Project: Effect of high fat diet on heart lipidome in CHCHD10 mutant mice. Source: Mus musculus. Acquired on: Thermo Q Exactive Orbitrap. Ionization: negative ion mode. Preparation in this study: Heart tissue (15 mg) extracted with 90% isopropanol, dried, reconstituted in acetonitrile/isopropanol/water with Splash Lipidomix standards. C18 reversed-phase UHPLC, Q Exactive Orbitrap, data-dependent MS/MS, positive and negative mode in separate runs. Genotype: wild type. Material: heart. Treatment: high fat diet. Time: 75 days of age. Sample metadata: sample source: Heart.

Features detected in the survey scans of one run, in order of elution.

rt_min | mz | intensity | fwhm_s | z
6.90 | 494.243 | 7.8e4 | 10 | 1
6.90 | 566.242 | 7.8e4 | 8 | 1
6.90 | 589.251 | 5.8e4 | 10 | 1
6.90 | 634.230 | 4.8e4 | 10 | -
6.92 | 556.244 | 9.8e4 | 7 | 1
6.92 | 640.247 | 7.5e4 | 7 | 1
6.92 | 520.246 | 6.2e4 | 8 | -
6.92 | 579.293 | 5.8e4 | 8 | 1
6.92 | 873.576 | 5.4e4 | 6 | 1
7.00 | 283.265 | 4.7e5 | 8 | 1
7.00 | 647.351 | 3.4e5 | 10 | 1
7.00 | 472.365 | 3.0e5 | 8 | 1
7.00 | 540.353 | 1.6e5 | 8 | 1
7.00 | 608.341 | 6.0e4 | 8 | 1
7.02 | 574.317 | 1.8e5 | 8 | 1
7.02 | 547.299 | 5.8e4 | 8 | -
7.04 | 466.294 | 2.9e5 | 8 | 1
7.06 | 530.287 | 2.6e5 | 8 | 1
7.06 | 438.300 | 1.1e5 | 10 | 1
7.06 | 547.278 | 1.0e5 | 10 | 1
7.06 | 598.275 | 8.3e4 | 10 | 1
7.08 | 309.280 | 3.3e5 | 8 | 1
7.08 | 498.381 | 2.6e5 | 8 | 1
7.08 | 566.369 | 1.1e5 | 8 | 1
7.16 | 271.228 | 4.5e5 | 7 | 1
7.16 | 620.335 | 8.8e4 | 10 | -
7.16 | 508.342 | 8.5e4 | 10 | 1
7.16 | 653.342 | 7.3e4 | 10 | 1
7.16 | 339.216 | 5.4e4 | 7 | 1
7.18 | 636.351 | 3.3e5 | 10 | 1
7.18 | 585.353 | 1.8e5 | 10 | 1
7.18 | 704.338 | 1.1e5 | 10 | 1
7.18 | 558.334 | 8.6e4 | 10 | 1
7.18 | 636.389 | 6.4e4 | 10 | 1
7.22 | 550.318 | 2.3e5 | 9 | 1
7.22 | 523.299 | 8.2e4 | 7 | -
7.22 | 464.316 | 6.4e4 | 10 | 1
7.26 | 594.379 | 8.2e4 | 9 | 1
7.26 | 437.269 | 4.9e4 | 11 | -
7.31 | 524.397 | 7.5e4 | 10 | 1
7.31 | 516.391 | 6.8e4 | 11 | 1
7.31 | 327.291 | 6.0e4 | 9 | 1
7.33 | 626.349 | 1.4e5 | 10 | 1
7.35 | 335.296 | 7.9e4 | 10 | 1
7.39 | 580.326 | 5.6e4 | 7 | 1
7.41 | 789.315 | 9.4e4 | 4 | -
7.43 | 576.333 | 3.2e5 | 8 | 1
7.43 | 626.321 | 3.0e5 | 15 | 1
7.43 | 549.313 | 1.6e5 | 9 | -
7.43 | 365.231 | 1.3e5 | 9 | -
7.43 | 756.308 | 1.3e5 | 16 | -
7.43 | 594.342 | 1.1e5 | 7 | -
7.43 | 1193.691 | 6.1e4 | 14 | -
7.43 | 1166.672 | 6.0e4 | 14 | -
7.45 | 382.221 | 1.2e5 | 8 | -
7.45 | 1222.685 | 8.9e4 | 9 | -
7.45 | 820.609 | 8.6e4 | 6 | -
7.45 | 236.105 | 7.0e4 | 8 | -
7.45 | 738.276 | 6.6e4 | 15 | -
7.46 | 688.321 | 3.2e5 | 14 | -
7.46 | 1143.696 | 3.2e5 | 10 | 1
7.46 | 1081.697 | 3.1e5 | 10 | 1
7.46 | 293.176 | 3.0e5 | 14 | -
7.46 | 716.292 | 2.4e5 | 13 | 1
7.46 | 720.311 | 2.3e5 | 15 | -
7.46 | 766.308 | 2.1e5 | 15 | -
7.46 | 1211.685 | 2.0e5 | 10 | -
7.46 | 513.337 | 1.7e5 | 7 | -
7.46 | 781.273 | 1.4e5 | 8 | -
7.46 | 1243.672 | 1.4e5 | 10 | 1
7.46 | 706.343 | 9.1e4 | 14 | -
7.46 | 1289.669 | 9.0e4 | 12 | 1
7.46 | 1151.685 | 4.8e4 | 10 | -
7.46 | 688.291 | 4.7e4 | 12 | -
7.48 | 652.324 | 5.4e5 | 12 | -
7.48 | 698.320 | 4.2e5 | 13 | -
7.48 | 1227.701 | 3.7e5 | 12 | 1
7.48 | 612.352 | 3.5e5 | 7 | 1
7.48 | 713.284 | 2.2e5 | 13 | 1
7.48 | 1175.685 | 1.6e5 | 9 | -
7.48 | 654.345 | 1.5e5 | 15 | -
7.48 | 612.388 | 1.3e5 | 12 | 1
7.48 | 666.399 | 1.0e5 | 10 | -
7.50 | 1003.673 | 2.1e5 | 8 | 1
7.50 | 1221.683 | 1.7e5 | 9 | -
7.50 | 709.441 | 1.1e5 | 13 | -
7.50 | 755.296 | 1.0e5 | 9 | -
7.50 | 667.376 | 7.4e4 | 8 | -
7.52 | 1176.701 | 3.1e5 | 10 | 1
7.52 | 682.342 | 1.5e5 | 13 | -
7.52 | 283.264 | 1.4e5 | 9 | -
7.52 | 782.280 | 1.2e5 | 13 | -
7.52 | 1245.690 | 9.0e4 | 12 | -
7.52 | 1162.720 | 8.7e4 | 7 | -
7.52 | 1312.672 | 6.8e4 | 10 | -
7.52 | 750.292 | 6.7e4 | 15 | -
7.52 | 834.532 | 6.1e4 | 13 | -
7.54 | 653.342 | 4.5e5 | 15 | -
7.54 | 638.355 | 3.3e5 | 13 | -
7.54 | 594.378 | 2.7e5 | 9 | 1
7.54 | 271.228 | 2.0e5 | 9 | -
7.54 | 699.324 | 1.9e5 | 13 | -
7.54 | 1149.684 | 1.2e5 | 6 | 1
7.54 | 1295.688 | 1.1e5 | 12 | 1
7.54 | 548.297 | 1.1e5 | 10 | -
7.54 | 689.324 | 1.0e5 | 16 | -
7.54 | 1212.687 | 8.9e4 | 12 | -
7.54 | 643.311 | 7.5e4 | 8 | -
7.54 | 1217.672 | 6.8e4 | 12 | -
7.54 | 642.296 | 6.2e4 | 13 | -
7.54 | 710.293 | 6.0e4 | 5 | -
7.54 | 848.549 | 5.4e4 | 6 | -
7.54 | 294.179 | 5.4e4 | 15 | -
7.56 | 721.328 | 1.8e5 | 18 | 1
7.56 | 694.308 | 1.1e5 | 9 | 1
7.56 | 628.317 | 9.4e4 | 8 | -
7.56 | 834.296 | 8.9e4 | 19 | 1
7.56 | 767.313 | 8.4e4 | 16 | -
7.56 | 789.313 | 8.2e4 | 11 | 1
7.56 | 655.396 | 5.7e4 | 13 | -
7.56 | 669.315 | 5.6e4 | 18 | -
7.56 | 849.262 | 4.7e4 | 8 | -
7.58 | 772.324 | 2.4e5 | 18 | 1
7.58 | 705.310 | 1.3e5 | 7 | -
7.58 | 788.299 | 1.1e5 | 18 | -
7.58 | 670.331 | 6.3e4 | 8 | -
7.58 | 506.325 | 6.0e4 | 9 | -
7.58 | 678.293 | 5.5e4 | 6 | -
7.58 | 611.369 | 5.4e4 | 14 | -
7.58 | 736.279 | 4.8e4 | 10 | -
7.60 | 647.350 | 3.5e5 | 13 | 1
7.60 | 465.299 | 1.0e5 | 8 | -
7.60 | 783.298 | 5.4e4 | 8 | -
7.62 | 387.035 | 6.3e4 | 7 | -
7.62 | 329.047 | 5.6e4 | 7 | -
7.64 | 620.105 | 5.7e5 | 8 | 1
7.64 | 603.114 | 2.5e5 | 8 | 1
7.64 | 513.064 | 2.0e5 | 8 | 1
7.64 | 593.085 | 1.7e5 | 7 | 1
7.64 | 450.300 | 1.2e5 | 9 | 1
7.64 | 564.332 | 1.0e5 | 20 | 1
7.64 | 671.102 | 9.4e4 | 8 | 1
7.70 | 692.452 | 1.1e5 | 11 | 1
7.70 | 575.329 | 6.8e4 | 8 | -
7.70 | 710.463 | 5.4e4 | 7 | -
7.72 | 602.349 | 2.4e5 | 11 | 1
7.72 | 323.259 | 1.9e5 | 8 | 1
7.74 | 650.266 | 6.3e4 | 17 | -
7.74 | 1088.650 | 5.1e4 | 11 | 1
7.76 | 606.256 | 1.3e5 | 14 | -
7.76 | 668.256 | 1.2e5 | 13 | -
7.76 | 578.347 | 1.1e5 | 12 | 1
7.76 | 984.152 | 1.0e5 | 8 | -
7.76 | 746.243 | 1.0e5 | 12 | -
7.76 | 1071.661 | 9.0e4 | 12 | 1
7.76 | 695.246 | 5.9e4 | 13 | -
7.76 | 698.246 | 5.4e4 | 6 | -
7.78 | 1003.674 | 3.7e5 | 9 | 1
7.78 | 564.271 | 3.7e5 | 12 | -
7.78 | 538.268 | 3.6e5 | 12 | 1
7.78 | 684.273 | 2.9e5 | 14 | 1
7.78 | 999.583 | 1.8e5 | 8 | 1
7.78 | 1046.601 | 9.3e4 | 8 | 1
7.78 | 1059.603 | 8.9e4 | 8 | -
7.78 | 543.305 | 8.1e4 | 9 | -
7.78 | 1067.570 | 7.9e4 | 9 | -
7.78 | 752.260 | 7.8e4 | 14 | 1
7.78 | 674.243 | 6.3e4 | 14 | -
7.78 | 1062.571 | 5.8e4 | 6 | -
7.78 | 814.231 | 5.2e4 | 4 | -
7.78 | 763.234 | 5.1e4 | 13 | -
7.78 | 1171.549 | 4.8e4 | 9 | -
7.80 | 610.268 | 4.6e5 | 11 | 1
7.80 | 1051.596 | 3.2e5 | 8 | 1
7.80 | 1464.925 | 2.4e5 | 7 | -
7.80 | 632.259 | 2.3e5 | 12 | -
7.80 | 621.238 | 2.2e5 | 8 | 1
7.80 | 231.932 | 2.1e5 | 14 | -
7.80 | 1068.586 | 2.0e5 | 9 | 1
7.80 | 581.261 | 1.7e5 | 11 | 1
7.80 | 1486.908 | 1.6e5 | 8 | 1
7.80 | 283.264 | 1.6e5 | 11 | 1
7.80 | 625.230 | 1.5e5 | 8 | -
7.80 | 1442.943 | 1.3e5 | 7 | 1
7.80 | 1103.567 | 1.3e5 | 9 | 1
7.80 | 700.247 | 1.3e5 | 12 | -
7.80 | 580.235 | 1.3e5 | 9 | 1
7.80 | 628.240 | 1.0e5 | 9 | 1
7.80 | 693.220 | 9.4e4 | 9 | -
7.80 | 570.280 | 9.1e4 | 9 | -
7.80 | 594.290 | 8.8e4 | 11 | -
7.80 | 627.258 | 8.4e4 | 9 | -
7.80 | 1041.568 | 7.5e4 | 7 | 1
7.80 | 1480.894 | 7.0e4 | 6 | -
7.80 | 544.280 | 6.7e4 | 8 | -
7.80 | 650.224 | 6.5e4 | 12 | 1
7.80 | 605.175 | 6.1e4 | 5 | -
7.80 | 672.337 | 5.8e4 | 7 | -
7.80 | 768.233 | 5.2e4 | 11 | -
7.80 | 1135.556 | 5.2e4 | 7 | -
7.80 | 667.396 | 5.0e4 | 8 | -
7.82 | 600.269 | 4.3e5 | 12 | 1
7.82 | 678.255 | 2.3e5 | 12 | 1
7.82 | 633.277 | 2.3e5 | 13 | 1
7.82 | 1081.586 | 1.8e5 | 9 | 1
7.82 | 1119.587 | 1.3e5 | 8 | 1
7.82 | 1045.579 | 1.2e5 | 8 | -
7.82 | 1014.538 | 9.2e4 | 8 | 1
7.82 | 623.245 | 8.6e4 | 13 | -
7.82 | 1113.567 | 8.4e4 | 8 | 1
7.82 | 1136.570 | 6.0e4 | 11 | 1
7.82 | 649.249 | 5.9e4 | 13 | -
7.82 | 648.223 | 5.7e4 | 12 | -
7.82 | 669.260 | 5.3e4 | 12 | -
7.82 | 675.215 | 4.8e4 | 9 | -
7.82 | 1571.883 | 4.8e4 | 6 | -
7.84 | 701.263 | 9.9e4 | 14 | 1
7.84 | 540.265 | 8.8e4 | 14 | 1
7.84 | 1084.559 | 5.6e4 | 9 | -
7.84 | 1484.988 | 4.7e4 | 8 | -
7.86 | 685.246 | 7.5e4 | 15 | -
7.86 | 736.243 | 6.6e4 | 13 | -
7.86 | 694.227 | 5.7e4 | 11 | -
7.86 | 689.226 | 5.0e4 | 11 | -
7.86 | 626.238 | 4.8e4 | 9 | -
7.88 | 506.325 | 1.7e5 | 10 | 1
7.88 | 421.273 | 5.6e4 | 11 | -
7.90 | 473.307 | 7.9e4 | 8 | 1
7.92 | 514.167 | 1.3e5 | 9 | 1
7.92 | 412.211 | 5.0e4 | 9 | -
7.94 | 475.164 | 5.8e4 | 9 | 1
7.96 | 457.192 | 5.3e4 | 9 | -
8.06 | 623.352 | 5.2e5 | 11 | 1
8.06 | 552.368 | 1.1e5 | 10 | 1
8.06 | 691.339 | 6.7e4 | 10 | 1
8.08 | 717.355 | 9.3e4 | 11 | 1
8.10 | 635.352 | 6.5e4 | 11 | -
8.12 | 661.368 | 7.2e4 | 11 | 1
8.23 | 576.334 | 2.2e5 | 12 | 1
8.23 | 549.317 | 7.6e4 | 10 | 1
8.25 | 722.463 | 1.3e5 | 12 | 1
8.27 | 582.379 | 1.8e5 | 10 | 1
8.29 | 554.384 | 1.3e5 | 11 | 1
8.37 | 602.349 | 4.6e5 | 10 | 1
8.37 | 946.351 | 4.4e5 | 10 | 1
8.37 | 675.383 | 1.9e5 | 11 | 1
8.37 | 929.362 | 1.8e5 | 9 | 1
8.37 | 575.330 | 1.7e5 | 10 | -
8.37 | 451.164 | 1.2e5 | 10 | 1
8.37 | 585.358 | 1.0e5 | 11 | 1
8.37 | 433.192 | 7.5e4 | 9 | 1
8.37 | 539.354 | 6.6e4 | 10 | 1
8.37 | 449.305 | 6.6e4 | 9 | 1
8.37 | 403.159 | 6.4e4 | 9 | 1
8.37 | 577.326 | 5.4e4 | 8 | 1
8.37 | 422.133 | 5.2e4 | 7 | 1
8.39 | 490.167 | 1.4e5 | 10 | 1
8.39 | 558.155 | 7.0e4 | 10 | 1
8.39 | 825.110 | 6.5e4 | 8 | 1
8.39 | 709.400 | 6.1e4 | 7 | 1
8.39 | 494.162 | 5.4e4 | 10 | 1
8.39 | 519.152 | 5.2e4 | 10 | 1
8.39 | 388.212 | 5.1e4 | 10 | 1
8.41 | 919.332 | 8.8e4 | 10 | 1
8.43 | 473.284 | 4.9e4 | 15 | 1
8.47 | 311.296 | 1.2e5 | 10 | 1
8.47 | 568.384 | 5.3e4 | 10 | 1
8.49 | 532.303 | 5.2e5 | 10 | 1
8.49 | 549.294 | 2.3e5 | 10 | 1
8.49 | 600.291 | 1.9e5 | 10 | 1
8.49 | 337.312 | 1.3e5 | 10 | 1
8.49 | 526.412 | 1.3e5 | 10 | 1
8.49 | 500.397 | 1.1e5 | 10 | 1
8.49 | 562.293 | 9.4e4 | 8 | 1
8.49 | 594.274 | 6.8e4 | 10 | 1
8.49 | 662.262 | 5.9e4 | 8 | 1
8.49 | 616.265 | 5.0e4 | 8 | -
8.51 | 584.276 | 8.4e4 | 11 | 1
8.51 | 668.279 | 7.1e4 | 11 | 1
8.51 | 522.274 | 6.7e4 | 10 | 1
8.51 | 617.282 | 5.6e4 | 12 | 1
8.51 | 548.277 | 5.5e4 | 8 | -
8.55 | 490.331 | 7.8e4 | 9 | 1
8.57 | 329.249 | 5.3e4 | 11 | 1
8.61 | 485.070 | 8.9e4 | 12 | 1
8.61 | 713.132 | 7.0e4 | 11 | 1
8.64 | 776.128 | 9.3e4 | 7 | 1
8.64 | 494.326 | 8.9e4 | 11 | 1
8.66 | 628.365 | 6.6e4 | 12 | 1
8.72 | 634.411 | 4.7e4 | 15 | 1
8.74 | 293.176 | 2.7e5 | 12 | 1
8.74 | 466.332 | 1.7e5 | 10 | 1
8.74 | 326.188 | 8.2e4 | 14 | 1
8.74 | 473.284 | 7.1e4 | 11 | 1
8.74 | 457.114 | 5.6e4 | 10 | 1
8.74 | 634.883 | 5.2e4 | 11 | 1
8.76 | 466.167 | 1.4e5 | 9 | 1
8.76 | 481.334 | 1.0e5 | 11 | 1
8.76 | 534.155 | 8.8e4 | 11 | 1
8.76 | 265.148 | 7.0e4 | 11 | 1
8.76 | 312.173 | 7.0e4 | 20 | 1
8.76 | 236.106 | 6.6e4 | 12 | 1
8.76 | 364.212 | 5.7e4 | 10 | 1
8.76 | 427.164 | 5.1e4 | 10 | 1
8.76 | 650.951 | 5.1e4 | 12 | 1
8.76 | 828.109 | 4.8e4 | 10 | -
8.78 | 499.365 | 1.1e5 | 10 | 1
8.78 | 398.133 | 8.0e4 | 10 | 1
8.78 | 363.211 | 4.9e4 | 10 | -
8.80 | 279.233 | 3.3e5 | 11 | 1
8.80 | 379.158 | 1.5e5 | 12 | -
8.80 | 221.155 | 4.9e4 | 14 | -
8.82 | 578.349 | 5.6e5 | 10 | 1
8.82 | 299.260 | 2.8e5 | 10 | 1
8.82 | 551.330 | 2.2e5 | 9 | 1
8.82 | 561.359 | 1.0e5 | 9 | 1
8.82 | 515.353 | 1.0e5 | 9 | 1
8.82 | 1012.185 | 5.5e4 | 7 | 1
8.82 | 995.195 | 5.4e4 | 7 | 1
8.95 | 797.115 | 2.0e5 | 10 | 1
8.95 | 587.375 | 1.7e5 | 10 | 1
8.95 | 815.081 | 1.1e5 | 10 | 1
8.95 | 525.381 | 5.7e4 | 13 | 1
8.95 | 655.363 | 5.6e4 | 10 | 1
8.97 | 577.346 | 2.9e5 | 10 | -
8.97 | 541.369 | 1.3e5 | 10 | 1
8.97 | 579.342 | 1.1e5 | 6 | 1
9.01 | 325.275 | 1.9e5 | 10 | 1
9.11 | 329.249 | 1.0e5 | 9 | 1
9.16 | 649.367 | 9.2e4 | 15 | 1
9.18 | 596.395 | 1.8e5 | 11 | 1
9.22 | 923.508 | 5.9e5 | 11 | 1
9.24 | 945.490 | 1.2e5 | 11 | 1
9.26 | 567.384 | 5.2e4 | 10 | 1
9.28 | 630.381 | 3.6e5 | 10 | 1
9.28 | 603.362 | 1.3e5 | 10 | -
9.28 | 613.390 | 8.2e4 | 10 | 1
9.30 | 533.293 | 6.1e5 | 10 | 1
9.30 | 601.280 | 2.1e5 | 10 | 1
9.30 | 669.268 | 8.1e4 | 10 | 1
9.30 | 585.265 | 7.5e4 | 10 | 1
9.30 | 566.256 | 7.4e4 | 9 | 1
9.30 | 595.263 | 6.6e4 | 10 | 1
9.32 | 523.264 | 9.3e4 | 9 | 1
9.32 | 563.283 | 8.1e4 | 9 | 1
9.32 | 618.272 | 7.1e4 | 10 | 1
9.32 | 549.267 | 6.9e4 | 10 | -
9.32 | 663.251 | 5.1e4 | 10 | 1
9.32 | 642.381 | 4.8e4 | 10 | 1
9.32 | 953.600 | 4.8e4 | 7 | 1
9.32 | 617.254 | 4.7e4 | 10 | -
9.51 | 923.509 | 3.6e5 | 11 | 1
9.59 | 508.342 | 7.2e4 | 10 | 1
9.61 | 736.521 | 9.0e4 | 10 | 1
9.68 | 949.524 | 6.1e4 | 10 | 1
9.74 | 677.399 | 1.4e5 | 14 | 1
9.80 | 651.383 | 2.0e5 | 13 | 1
9.83 | 945.490 | 7.6e4 | 11 | 1
9.83 | 467.321 | 4.9e4 | 10 | 1
9.85 | 923.509 | 3.0e5 | 11 | 1
9.89 | 331.265 | 5.1e4 | 11 | 1
10.12 | 604.366 | 1.2e5 | 11 | 1
10.16 | 630.381 | 2.4e5 | 10 | 1
10.18 | 355.159 | 1.2e5 | 11 | 1
10.18 | 603.362 | 9.6e4 | 10 | -
10.18 | 442.167 | 7.3e4 | 10 | 1
10.18 | 613.391 | 6.7e4 | 10 | -
10.18 | 374.133 | 5.5e4 | 10 | 1
10.18 | 1040.217 | 5.1e4 | 10 | 1
10.18 | 221.155 | 4.8e4 | 26 | -
10.20 | 255.234 | 1.0e5 | 15 | 1
10.20 | 510.155 | 6.6e4 | 10 | 1
10.37 | 293.177 | 2.2e5 | 26 | 1
10.37 | 473.284 | 6.0e4 | 22 | 1
10.37 | 236.106 | 6.0e4 | 26 | -
10.37 | 634.883 | 5.3e4 | 24 | 1
10.39 | 381.175 | 1.3e5 | 10 | 1
10.39 | 468.183 | 1.1e5 | 10 | 1
10.39 | 536.171 | 8.4e4 | 12 | 1
10.39 | 400.148 | 6.6e4 | 12 | 1
10.39 | 423.328 | 6.1e4 | 26 | 1
10.39 | 265.149 | 5.9e4 | 25 | -
10.39 | 429.180 | 5.3e4 | 11 | 1
10.39 | 650.951 | 5.2e4 | 26 | 1
10.39 | 365.226 | 4.9e4 | 10 | -
10.41 | 281.249 | 2.6e5 | 12 | 1
10.41 | 459.130 | 5.7e4 | 10 | -
10.41 | 366.227 | 5.0e4 | 11 | 1
10.49 | 492.347 | 2.7e5 | 11 | 1
10.49 | 560.335 | 4.9e4 | 10 | 1
10.53 | 925.524 | 2.1e5 | 14 | 1
10.53 | 947.506 | 5.0e4 | 15 | 1
10.66 | 971.508 | 5.2e4 | 12 | 1
10.68 | 865.505 | 2.1e5 | 11 | 1
10.84 | 951.539 | 4.8e4 | 11 | 1
10.86 | 579.362 | 2.3e5 | 11 | 1
10.86 | 589.391 | 1.4e5 | 10 | 1
10.88 | 543.385 | 9.7e4 | 11 | 1
10.88 | 683.394 | 4.9e4 | 10 | 1
10.90 | 605.378 | 2.1e5 | 10 | -
